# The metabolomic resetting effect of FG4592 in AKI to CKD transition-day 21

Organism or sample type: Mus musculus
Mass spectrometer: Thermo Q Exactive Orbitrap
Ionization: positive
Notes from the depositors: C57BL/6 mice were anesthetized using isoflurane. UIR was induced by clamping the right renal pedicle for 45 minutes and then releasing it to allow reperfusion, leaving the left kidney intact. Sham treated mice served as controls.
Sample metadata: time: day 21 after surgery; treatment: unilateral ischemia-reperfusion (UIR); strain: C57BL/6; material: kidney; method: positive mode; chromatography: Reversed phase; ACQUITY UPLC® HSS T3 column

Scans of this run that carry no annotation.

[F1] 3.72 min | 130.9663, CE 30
strong (>30%): 86.0968
medium (5-30%): 69.0704 84.0448

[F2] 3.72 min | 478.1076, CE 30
strong (>30%): 380.1303
medium (5-30%): 151.9829 184.0969 259.1109 278.0625 293.0980 381.1335
weak (<5%): 147.0223 261.1263

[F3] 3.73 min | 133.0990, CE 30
strong (>30%): 86.0969
medium (5-30%): 69.0705 87.1001

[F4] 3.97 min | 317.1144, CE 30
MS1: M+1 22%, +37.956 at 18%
strong (>30%): 86.0968
medium (5-30%): 57.0984 60.8769 85.5038 102.0910 106.6024 182.6509 268.8758

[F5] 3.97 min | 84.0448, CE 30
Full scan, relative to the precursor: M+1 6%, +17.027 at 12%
strong (>30%): 84.0448
medium (5-30%): 56.0502
weak (<5%): 53.0030 55.0550 57.0343 67.0549

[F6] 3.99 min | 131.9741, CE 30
strong (>30%): 86.0969

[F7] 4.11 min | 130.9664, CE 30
strong (>30%): 86.0967
medium (5-30%): 84.0449

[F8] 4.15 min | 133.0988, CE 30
strong (>30%): 86.0969
medium (5-30%): 87.1001

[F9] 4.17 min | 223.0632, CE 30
strong (>30%): 149.0233
medium (5-30%): 57.0707 155.9745 165.0545 177.9563 200.9724
weak (<5%): 58.0659 60.0814 93.0702 119.0494 121.0649 150.0267 156.9825 167.0339 178.1224 223.0635

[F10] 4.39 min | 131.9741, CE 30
strong (>30%): 86.0968
weak (<5%): 69.0705 72.9377 113.9637

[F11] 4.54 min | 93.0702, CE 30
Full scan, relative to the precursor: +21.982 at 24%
strong (>30%): 53.0394 91.0546 93.0703
medium (5-30%): 71.0297
weak (<5%): 57.0344 75.0448 77.0391 80.0349 81.0340

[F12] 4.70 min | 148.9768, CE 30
strong (>30%): 121.0285
medium (5-30%): 65.0392 89.9402 93.0339 130.9666 148.9771
weak (<5%): 84.0448 107.9506 131.0854

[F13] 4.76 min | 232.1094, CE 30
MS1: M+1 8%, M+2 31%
strong (>30%): 232.1096
weak (<5%): 72.0449 174.1275 186.0914

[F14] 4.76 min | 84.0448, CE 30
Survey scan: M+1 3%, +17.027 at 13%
strong (>30%): 84.0448
medium (5-30%): 56.0502
weak (<5%): 53.0030 55.0550 57.0343 67.0548

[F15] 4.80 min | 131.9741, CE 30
strong (>30%): 86.0968
weak (<5%): 69.0705 72.9377 113.9638 131.9741

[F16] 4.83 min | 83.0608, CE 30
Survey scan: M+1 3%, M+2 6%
strong (>30%): 55.0550 56.0503
medium (5-30%): 53.0030 55.0187 71.0297 80.0348 83.0609
weak (<5%): 72.0283 74.0969

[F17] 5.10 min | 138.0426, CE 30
strong (>30%): 81.0703 94.0403 110.0351 110.0601 119.0353

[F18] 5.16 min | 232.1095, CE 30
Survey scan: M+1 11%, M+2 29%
strong (>30%): 232.1096
weak (<5%): 232.0610 232.1581

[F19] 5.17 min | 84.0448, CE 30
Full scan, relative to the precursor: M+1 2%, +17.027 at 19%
strong (>30%): 84.0449
medium (5-30%): 56.0503
weak (<5%): 53.0030 55.0550 57.0342 57.0453 67.0549

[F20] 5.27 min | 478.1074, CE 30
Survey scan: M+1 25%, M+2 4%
strong (>30%): 380.1306
medium (5-30%): 151.9834 184.0970 259.1109 278.0624 293.0977 381.1335
weak (<5%): 112.0507 142.0860 147.0219 159.0585 183.0416 261.1262

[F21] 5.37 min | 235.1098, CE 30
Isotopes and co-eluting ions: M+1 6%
strong (>30%): 235.1099
medium (5-30%): 211.9411
weak (<5%): 70.0657 104.1071 131.9742

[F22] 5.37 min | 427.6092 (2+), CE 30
strong (>30%): 112.0507 136.0617
medium (5-30%): 81.0339 118.0863 216.0877
weak (<5%): 113.0541 217.0909 332.0736

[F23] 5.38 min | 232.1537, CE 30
strong (>30%): 173.0811 232.1569

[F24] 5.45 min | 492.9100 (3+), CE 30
strong (>30%): 102.0553 106.0501 129.1022
medium (5-30%): 112.0507 129.0659 130.0498 136.0618 187.0713 187.1441 195.1125 199.0707 217.0821 240.0977 240.1332 258.1440 472.2751 858.4177
weak (<5%): 514.2631

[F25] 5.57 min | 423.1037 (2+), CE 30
strong (>30%): 81.0340 112.0507 136.0617
weak (<5%): 70.0660 113.0545 161.0607 305.0540

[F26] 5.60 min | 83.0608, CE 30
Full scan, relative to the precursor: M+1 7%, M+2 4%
strong (>30%): 56.0502 83.0609
medium (5-30%): 53.0029 55.0185 55.0550 59.0498 71.0296 74.0971
weak (<5%): 74.0607

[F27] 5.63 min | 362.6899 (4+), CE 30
strong (>30%): 102.0914 115.0869 304.1390 438.2180 486.7469 506.7499
medium (5-30%): 110.0716 129.1028 156.0764 175.1188 198.1230 208.1083 217.0817 226.1187 394.7078 438.7203 507.2512 555.2781

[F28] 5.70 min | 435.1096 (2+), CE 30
strong (>30%): 136.0617
medium (5-30%): 81.0340 216.0877
weak (<5%): 69.0342 70.0658 74.0607 84.0811 86.0969 127.0505 129.1021 137.0649

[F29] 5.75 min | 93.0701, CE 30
strong (>30%): 53.0393 91.0546 93.0702
medium (5-30%): 71.0296 80.0348
weak (<5%): 77.0391 81.0340

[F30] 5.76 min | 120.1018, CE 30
strong (>30%): 103.0545
medium (5-30%): 91.0545 93.0703 104.0577

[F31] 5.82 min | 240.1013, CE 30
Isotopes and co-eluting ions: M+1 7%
strong (>30%): 240.1016
weak (<5%): 84.0812 162.0548

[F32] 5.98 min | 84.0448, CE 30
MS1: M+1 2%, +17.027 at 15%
strong (>30%): 84.0448
medium (5-30%): 56.0502
weak (<5%): 53.0029 55.0550 57.0342 57.0455 67.0549 74.0970

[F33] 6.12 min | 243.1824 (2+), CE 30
strong (>30%): 102.0916 193.1384
medium (5-30%): 57.0706 62.0607 81.0704 85.0652 123.1168 164.6095 173.1226 193.6400 202.1071 215.1517 243.1827 302.1960 324.2166 345.2379 346.2409
weak (<5%): 173.6244

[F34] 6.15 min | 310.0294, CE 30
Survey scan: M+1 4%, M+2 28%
strong (>30%): 102.0916
weak (<5%): 70.0657 103.0948

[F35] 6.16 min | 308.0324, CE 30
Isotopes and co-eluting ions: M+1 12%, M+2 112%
strong (>30%): 102.0916
weak (<5%): 70.0657 86.0969 103.0951

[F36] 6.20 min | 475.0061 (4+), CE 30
strong (>30%): 183.1487 209.0924 226.1183 240.1340 243.1447 257.1241 258.1073 323.1712 340.1967 386.2022 436.2539 453.2811 543.2787 643.3023 656.3579
medium (5-30%): 208.1078 240.0974 313.1862

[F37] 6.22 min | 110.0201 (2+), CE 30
strong (>30%): 87.0044 96.0096
medium (5-30%): 69.0705 87.5059 94.0122 97.0098 98.5123 113.9638 131.9742
weak (<5%): 55.0550 68.0500 72.9376 77.9991 82.0656 86.0068 88.0044 154.9899

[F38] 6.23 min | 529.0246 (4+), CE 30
strong (>30%): 183.1492 187.0712 195.1127 199.0714 208.1075 209.0914 211.1437 217.0815 226.1184 240.1333 243.1451 313.1867 323.1701 325.1867 436.2541 453.2803 656.3596 785.3903

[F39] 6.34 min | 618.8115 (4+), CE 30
strong (>30%): 230.1129 341.1636 341.6636 601.2932 602.2934
medium (5-30%): 195.0764 216.1342 217.0815 240.1344 258.1080 313.1870 349.6766 368.1926 424.2192 583.2833 656.3574 811.4304 831.4100

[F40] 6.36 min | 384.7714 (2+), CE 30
strong (>30%): 70.0658 184.1332 284.6834 334.7270 335.2290 384.7720
medium (5-30%): 72.0811 84.0813 85.0651 86.0966 123.1167 193.1376 202.1074 234.1759 252.0719 264.6676 285.1847 314.7123

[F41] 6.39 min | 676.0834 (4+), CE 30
strong (>30%): 203.1031 231.0970 831.3842 832.3765
medium (5-30%): 187.0713 230.1135 240.1333 258.1078 313.1874 456.2150 514.2596 601.2957 619.3030 656.3597 813.3802 814.3671 830.9061 1042.5125

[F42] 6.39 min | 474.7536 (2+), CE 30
strong (>30%): 70.0656 120.0808 345.1298 474.7539
medium (5-30%): 72.0813 84.0811 86.0969 92.6730 102.0553 115.0866 129.1022 130.0495 178.0720 346.1317 431.2176 488.2579 903.4329
weak (<5%): 431.7122

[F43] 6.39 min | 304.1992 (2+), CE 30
strong (>30%): 70.0657
medium (5-30%): 98.0602 102.0918 103.0949 126.0552 155.0451 203.1503 223.1076 255.6735 413.2862 510.3386
weak (<5%): 71.0693 86.0968 123.1165 215.9776 226.8934 253.8808 304.1996

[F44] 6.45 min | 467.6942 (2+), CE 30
strong (>30%): 84.0447 102.0552 104.0530 129.1022 130.0497 148.0602
medium (5-30%): 70.0657 84.0810 213.0865 219.0974 226.1186 244.1286 344.1274 415.1624 585.2520
weak (<5%): 72.0814 86.0968 201.0871

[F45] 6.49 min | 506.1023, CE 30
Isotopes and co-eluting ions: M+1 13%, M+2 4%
strong (>30%): 408.1254
medium (5-30%): 99.0555 148.0059 175.0535 184.0965 306.0572 380.1305 409.1288
weak (<5%): 70.0658 84.0812 129.1021 142.0863 164.0341 179.9779 225.0355 259.1104 293.0992 390.1130

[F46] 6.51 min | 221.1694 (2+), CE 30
strong (>30%): 58.0658 102.0916 104.1072 123.1169 203.1024 221.1695 258.1696
medium (5-30%): 62.0607 81.0704 124.1201 140.1431 162.0759 259.1732 302.1958 380.2789
weak (<5%): 84.0812 103.0949 163.0749

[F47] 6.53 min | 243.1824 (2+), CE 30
strong (>30%): 86.0970 102.0916 123.1171 302.1962
medium (5-30%): 62.0607 70.0657 81.0701 84.0448 92.6715 104.1074 112.0506 129.1028 132.1021 197.0912 197.1283 225.1242 243.1815 424.3051

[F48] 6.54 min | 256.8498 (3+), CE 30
strong (>30%): 81.0703 102.0916 123.1169 143.0940 193.1384 202.1073 302.1961
medium (5-30%): 57.0706 62.0608 85.0652 114.5653 162.0760 164.6094 193.6402 223.4869 234.1773 245.1494 345.2379

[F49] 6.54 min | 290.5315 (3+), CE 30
strong (>30%): 72.0813 86.0968 129.1022 143.1179 199.1803
medium (5-30%): 70.0658 84.0814 92.6747 127.0392 140.1071 185.1655 213.1593 226.1547 245.1479 248.1600 257.1963 473.3092
weak (<5%): 122.0271

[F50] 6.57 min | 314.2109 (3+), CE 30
strong (>30%): 70.0659 72.0813 86.0970 129.1027 255.1348 314.2063
medium (5-30%): 74.0608 84.0816 143.1185 185.1646 193.1384 199.1808 226.1549 255.1110 269.1862 319.1976 333.2019 605.4667

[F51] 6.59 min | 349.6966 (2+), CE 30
strong (>30%): 70.0657
medium (5-30%): 86.0969 181.1152 181.6165 188.0704 195.1126 213.1232 229.0971 292.1669 332.1115 361.2235 389.2182 390.2206
weak (<5%): 72.0815 92.6753 116.0708 126.0550 130.0657

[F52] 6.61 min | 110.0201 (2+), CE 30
strong (>30%): 87.0044 96.0096
medium (5-30%): 69.0705 87.5060 94.0121 97.0098 98.5123 113.9637 131.9742
weak (<5%): 55.0550 66.4911 68.0501 77.9990 82.0655 86.0068 88.0043 154.9901

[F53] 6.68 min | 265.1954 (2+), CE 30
strong (>30%): 102.0917 123.1169 146.1176 265.1956 302.1965 346.2208
medium (5-30%): 57.0708 62.0608 81.0705 86.0969 87.0442 95.0857 106.0866 122.0714 205.0854 207.1016 214.1434 468.3317

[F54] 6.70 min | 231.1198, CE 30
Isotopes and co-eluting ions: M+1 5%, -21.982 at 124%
strong (>30%): 231.1199
weak (<5%): 72.0448 84.0811 86.0968 130.0861 146.0599 147.0636 160.0600 161.0953 174.1272 189.0736 189.0905

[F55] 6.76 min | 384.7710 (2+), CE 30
strong (>30%): 102.0915
medium (5-30%): 62.0607 81.0703 123.1168 202.1071 234.1774 284.1852 384.7712 585.3736 586.3771
weak (<5%): 84.0811 103.0948 128.1068 184.1691 302.1956 402.2098

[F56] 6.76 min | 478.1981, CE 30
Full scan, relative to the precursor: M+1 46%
strong (>30%): 149.0231 154.0416 200.0471
medium (5-30%): 57.0706
weak (<5%): 70.0657 155.0452 201.0504

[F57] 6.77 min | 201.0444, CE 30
strong (>30%): 154.0417 156.0386
medium (5-30%): 155.0452
weak (<5%): 118.0653

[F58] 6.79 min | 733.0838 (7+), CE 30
strong (>30%): 355.1607 442.2298 514.2605 543.2770 544.2067 585.2487 619.3053 625.2936 656.3636 716.2855 785.4012 787.3132 822.3962 830.9079 831.4030 913.4595 916.3667 917.3578

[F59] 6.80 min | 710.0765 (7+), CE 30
strong (>30%): 344.1271 355.1610 424.2182 442.2305 543.2741 544.2082 585.2490 619.3051 656.3639 716.2874 769.4063 785.4017 787.3163 830.9066 831.4033 901.4685 916.3666 1042.5062

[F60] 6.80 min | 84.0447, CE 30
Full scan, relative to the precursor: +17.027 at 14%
strong (>30%): 84.0448
medium (5-30%): 56.0502
weak (<5%): 53.0030 55.0550 57.0342 67.0548

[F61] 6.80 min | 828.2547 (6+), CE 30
strong (>30%): 344.1269 355.1602 544.2071 619.3042 656.3640 769.8832 785.4003 787.3149 822.3959 830.9041 831.4028 831.9048 901.4673 907.4712 916.3695 936.4744 1005.4434 1042.5098

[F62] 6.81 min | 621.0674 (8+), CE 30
strong (>30%): 442.2305 543.2769 544.2069 585.2500 656.3654 716.2855 785.4060 787.3165 916.3663
medium (5-30%): 344.1275 355.1600 415.1629 424.2186 514.2606 601.2928 638.3534 913.4645 1042.5083

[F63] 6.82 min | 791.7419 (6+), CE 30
strong (>30%): 344.1270 403.2293 544.2061 585.2435 643.3101 656.3651 714.3528 722.8672 723.3680 785.3986 787.3287 789.3701 901.4793 907.8021 916.3690 1042.5049 1170.5901 1444.7227

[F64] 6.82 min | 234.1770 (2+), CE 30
strong (>30%): 102.0916 193.1386 202.1073
medium (5-30%): 62.0608 88.0220 92.6728 104.1074 118.0864 123.1167 188.0734 193.6400 211.9409 216.1382 324.2173
weak (<5%): 84.0812 188.1068 193.0483 193.9297

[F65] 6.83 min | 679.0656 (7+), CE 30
strong (>30%): 344.1272 355.1607 403.2295 442.2320 544.2072 585.2497 586.2496 649.8307 656.3634 714.3549 716.2861 722.8668 723.3669 723.8704 787.3227 916.3688 1042.5032
medium (5-30%): 901.8011

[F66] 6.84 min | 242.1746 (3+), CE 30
strong (>30%): 58.0659 81.0704 102.0916 123.1169 154.0416 156.0386 171.1252 193.1382 202.0443 202.1074 258.1700
medium (5-30%): 62.0609 140.1431 155.0454 200.0469 201.0514 302.1956 345.2393

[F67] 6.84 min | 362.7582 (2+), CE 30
strong (>30%): 102.0916 202.1075 260.0854 319.1584
medium (5-30%): 58.0658 60.0817 62.0609 70.0659 81.0706 84.0815 86.0971 107.0607 123.1168 140.1438 184.0909 341.2436 362.7563 541.3474

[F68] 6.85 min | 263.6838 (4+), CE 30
strong (>30%): 81.0704 86.0968 102.0916 123.1168 132.1020 143.0938 193.1384 202.1070 302.1958
medium (5-30%): 133.1053 134.1069 145.0495 162.0755 184.1339 193.6405 223.4867 246.1231 345.2390

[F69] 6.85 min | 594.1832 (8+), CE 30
strong (>30%): 344.1281 403.2316 424.2204 442.2308 525.2674 532.2759 543.2755 544.2084 585.2496 586.2603 628.3654 638.3503 716.2938 722.8743 785.4039 916.3763 959.5236 1303.1874

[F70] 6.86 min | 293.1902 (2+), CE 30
strong (>30%): 102.0916 123.1168 193.1384 202.1072
medium (5-30%): 62.0607 81.0703 145.0493 193.6400 302.1957 324.2162 345.2379
weak (<5%): 103.0947 124.1202 203.1106 206.1465 228.1225 293.1896 402.2123

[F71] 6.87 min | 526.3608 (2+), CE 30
strong (>30%): 102.0916
medium (5-30%): 84.0811 86.0968 123.1168 129.1024 184.1693 202.1075 284.1849 334.7284 375.7673 376.2704 526.3665 585.3713 868.5455
weak (<5%): 84.0449 385.2707 476.8185 485.2870

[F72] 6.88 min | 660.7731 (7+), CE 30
strong (>30%): 585.2509 658.8398
medium (5-30%): 344.1288 355.1615 442.2293 543.2820 544.2018 587.2465 610.3091 643.3037 656.3665 716.2880 785.4063 787.3194 875.4412 901.4642 916.3726 1042.5010

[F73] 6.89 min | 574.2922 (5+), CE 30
strong (>30%): 213.0868 215.1388 226.1183 585.2510 586.2535
medium (5-30%): 197.1283 201.0868 209.0918 240.1339 241.0815 244.1290 259.0917 344.1270 544.2067 587.2510 716.2894 787.3256 847.4796

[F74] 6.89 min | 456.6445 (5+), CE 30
strong (>30%): 185.0918 201.0868 209.0918 213.0869 215.1387 226.1184 240.1339 244.1285 275.2074 344.1271 585.2530 603.4185 847.5114 848.4873 993.6113
medium (5-30%): 242.1858 561.3539 682.4224
